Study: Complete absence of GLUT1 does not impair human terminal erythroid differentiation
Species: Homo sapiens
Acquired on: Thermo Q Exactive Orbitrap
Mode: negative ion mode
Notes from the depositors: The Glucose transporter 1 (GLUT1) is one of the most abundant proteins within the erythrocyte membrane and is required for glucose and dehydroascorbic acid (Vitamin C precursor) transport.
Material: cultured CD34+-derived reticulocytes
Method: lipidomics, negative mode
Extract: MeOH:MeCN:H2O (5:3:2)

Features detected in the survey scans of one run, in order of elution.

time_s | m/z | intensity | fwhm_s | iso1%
187 | 1125.6884 | 1.1e5 | 3 | 81
187 | 499.3796 | 7.4e4 | 2 | -
187 | 884.6019 | 7.0e4 | 9 | 61
187 | 863.5763 | 6.8e4 | 5 | -
187 | 1020.7129 | 5.2e4 | 3 | 59
187 | 226.9941 | 4.3e4 | 68 | -
187 | 652.4345 | 3.8e4 | 2 | -
187 | 432.3606 | 3.1e4 | 2 | -
187 | 379.2450 | 1.9e4 | 3 | -
187 | 387.0262 | 1.8e4 | 4 | -
188 | 1113.6884 | 4.6e4 | 3 | -
188 | 775.5615 | 4.4e4 | 4 | -
188 | 187.0604 | 1.7e4 | 7 | -
189 | 797.5323 | 1.5e5 | 7 | 55
189 | 507.4782 | 1.1e5 | 4 | 45
189 | 745.5035 | 6.6e4 | 3 | 52
189 | 955.5952 | 5.7e4 | 2 | -
189 | 886.6179 | 4.8e4 | 8 | 58
189 | 893.4917 | 4.6e4 | 3 | -
189 | 168.0016 | 1.7e4 | 5 | -
189 | 709.5062 | 1.5e5 | 3 | 45
189 | 815.5541 | 1.3e5 | 3 | 55
189 | 782.5341 | 1.1e5 | 10 | 41
189 | 719.5345 | 7.9e4 | 3 | -
189 | 887.6864 | 4.3e4 | 2 | 59
189 | 818.5287 | 3.9e4 | 3 | -
189 | 255.2276 | 2.9e4 | 4 | -
189 | 1111.6708 | 2.8e4 | 2 | -
189 | 1351.8441 | 2.6e4 | 2 | -
190 | 772.5211 | 9.2e4 | 6 | -
190 | 957.6092 | 5.4e4 | 2 | -
190 | 664.4907 | 3.2e4 | 2 | -
190 | 174.9331 | 1.7e4 | 3 | -
190 | 809.9478 | 8.0e4 | 3 | -
190 | 784.5129 | 7.2e4 | 4 | 53
190 | 719.4671 | 1.8e4 | 2 | -
190 | 179.0817 | 1.8e4 | 3 | -
191 | 771.5766 | 5.1e4 | 4 | -
191 | 758.4987 | 3.9e4 | 5 | -
191 | 389.3426 | 1.4e5 | 2 | -
191 | 745.5510 | 9.5e4 | 4 | 55
191 | 969.6101 | 9.3e4 | 3 | -
191 | 351.3270 | 4.2e4 | 3 | -
191 | 305.0230 | 2.1e4 | 7 | -
191 | 299.0265 | 1.9e4 | 5 | -
192 | 155.8645 | 3.0e4 | 13 | -
192 | 431.3529 | 2.3e4 | 4 | -
192 | 309.1709 | 1.8e4 | 4 | -
192 | 894.2055 | 1.2e5 | 2 | 72
192 | 882.5279 | 1.1e5 | 3 | -
192 | 849.5639 | 8.7e4 | 7 | -
192 | 1367.7491 | 8.3e4 | 3 | 108
192 | 760.5139 | 7.4e4 | 2 | -
192 | 695.4659 | 7.0e4 | 5 | 45
192 | 810.9532 | 4.8e4 | 4 | 132
192 | 240.0583 | 4.3e4 | 3 | -
192 | 449.2541 | 3.9e4 | 2 | -
192 | 241.0562 | 3.7e4 | 15 | -
192 | 314.0778 | 2.9e4 | 4 | -
192 | 299.0061 | 2.6e4 | 7 | -
192 | 283.1916 | 2.3e4 | 13 | -
193 | 1286.7576 | 1.5e5 | 3 | 74
193 | 784.4910 | 1.1e5 | 3 | -
193 | 815.5200 | 1.1e5 | 6 | -
193 | 673.5273 | 9.5e4 | 2 | -
193 | 367.3580 | 9.2e4 | 3 | -
193 | 723.5231 | 7.4e4 | 2 | -
193 | 911.5656 | 6.3e4 | 3 | -
193 | 967.5520 | 6.3e4 | 2 | -
193 | 1034.6206 | 4.6e4 | 2 | -
193 | 799.5454 | 4.1e4 | 8 | -
193 | 285.2072 | 2.4e4 | 7 | -
193 | 217.1078 | 2.2e4 | 7 | -
193 | 127.0500 | 2.0e4 | 17 | -
193 | 299.0440 | 2.0e4 | 5 | -
193 | 750.5409 | 1.4e5 | 3 | 56
193 | 785.5848 | 1.2e5 | 6 | 50
193 | 868.4880 | 1.1e5 | 2 | 48
193 | 648.4956 | 1.1e5 | 2 | -
193 | 914.5141 | 8.3e4 | 2 | 57
193 | 910.4561 | 8.1e4 | 2 | -
193 | 917.4882 | 7.2e4 | 2 | 45
193 | 848.4863 | 6.9e4 | 2 | -
193 | 908.4986 | 6.2e4 | 2 | -
193 | 671.4662 | 4.4e4 | 4 | -
193 | 859.6548 | 3.9e4 | 3 | -
193 | 537.3826 | 3.6e4 | 14 | -
193 | 1109.6945 | 3.5e4 | 4 | -
193 | 387.2026 | 2.3e4 | 5 | -
193 | 745.1398 | 2.3e4 | 6 | -
194 | 773.5342 | 1.4e5 | 3 | 53
194 | 614.3585 | 9.7e4 | 25 | 48
194 | 371.0658 | 4.1e4 | 9 | -
194 | 721.4813 | 3.0e4 | 4 | -
194 | 135.8935 | 2.9e4 | 3 | -
194 | 228.1237 | 2.8e4 | 103 | -
194 | 968.1948 | 2.7e4 | 21 | -
194 | 773.5844 | 1.4e5 | 3 | 40
194 | 219.9771 | 5.0e4 | 13 | -
194 | 792.5553 | 3.8e4 | 5 | -
